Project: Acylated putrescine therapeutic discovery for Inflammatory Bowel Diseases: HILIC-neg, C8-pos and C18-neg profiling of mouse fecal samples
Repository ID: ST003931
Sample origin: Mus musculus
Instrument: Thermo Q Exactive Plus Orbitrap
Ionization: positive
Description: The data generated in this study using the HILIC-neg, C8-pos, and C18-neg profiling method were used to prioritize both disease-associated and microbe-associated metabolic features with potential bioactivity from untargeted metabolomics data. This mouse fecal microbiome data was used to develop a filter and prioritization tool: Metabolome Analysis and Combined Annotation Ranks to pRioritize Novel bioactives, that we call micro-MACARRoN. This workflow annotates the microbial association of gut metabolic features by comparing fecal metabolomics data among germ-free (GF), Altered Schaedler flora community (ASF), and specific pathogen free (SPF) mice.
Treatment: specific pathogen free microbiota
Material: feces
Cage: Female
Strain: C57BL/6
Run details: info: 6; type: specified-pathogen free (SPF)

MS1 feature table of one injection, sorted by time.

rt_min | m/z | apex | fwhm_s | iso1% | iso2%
5.54 | 402.338 | 4.0e5 | 4 | 23 | -
5.55 | 458.399 | 1.3e6 | 5 | 31 | 5
5.55 | 739.500 | 1.3e6 | 7 | 52 | -
5.55 | 697.559 | 1.3e6 | 4 | 45 | -
5.55 | 383.256 | 1.2e6 | 4 | 25 | 8
5.55 | 580.364 | 1.0e6 | 3 | 33 | -
5.55 | 253.252 | 5.3e5 | 5 | - | -
5.55 | 497.324 | 4.9e5 | 4 | 21 | -
5.55 | 587.401 | 3.2e5 | 6 | - | -
5.55 | 711.574 | 1.2e6 | 3 | 42 | 12
5.55 | 376.342 | 1.2e6 | 5 | 24 | -
5.55 | 479.016 | 3.4e5 | 7 | 81 | -
5.56 | 356.279 | 3.2e5 | 5 | - | -
5.56 | 665.481 | 6.5e5 | 7 | 72 | -
5.56 | 494.420 | 4.5e5 | 5 | - | -
5.56 | 249.185 | 3.7e5 | 8 | - | -
5.57 | 425.305 | 2.9e5 | 5 | - | -
5.57 | 463.378 | 4.5e5 | 6 | 28 | -
5.58 | 446.371 | 1.4e6 | 6 | - | -
5.58 | 393.278 | 7.2e5 | 5 | 23 | -
5.58 | 761.482 | 5.7e5 | 3 | 43 | -
5.58 | 435.269 | 4.1e5 | 3 | 27 | -
5.59 | 550.387 | 1.3e6 | 4 | 32 | -
5.59 | 557.381 | 3.0e5 | 3 | - | -
5.60 | 421.254 | 3.9e5 | 6 | - | -
5.60 | 412.378 | 4.1e5 | 3 | - | -
5.61 | 363.182 | 1.6e6 | 5 | 19 | -
5.61 | 353.245 | 9.5e5 | 7 | 23 | -
5.61 | 327.221 | 9.4e5 | 5 | 19 | -
5.61 | 641.404 | 4.0e5 | 5 | 42 | -
5.61 | 331.263 | 3.6e5 | 5 | 30 | -
5.61 | 521.431 | 3.0e5 | 6 | 38 | -
5.61 | 295.194 | 1.7e6 | 4 | 21 | -
5.61 | 573.417 | 1.4e6 | 3 | 37 | -
5.61 | 355.215 | 1.3e6 | 5 | 23 | -
5.61 | 379.263 | 7.6e5 | 6 | 24 | -
5.61 | 377.197 | 6.0e5 | 4 | - | -
5.61 | 845.622 | 5.7e5 | 3 | 49 | 16
5.62 | 313.205 | 4.6e5 | 5 | 20 | -
5.62 | 635.387 | 4.3e5 | 4 | 41 | -
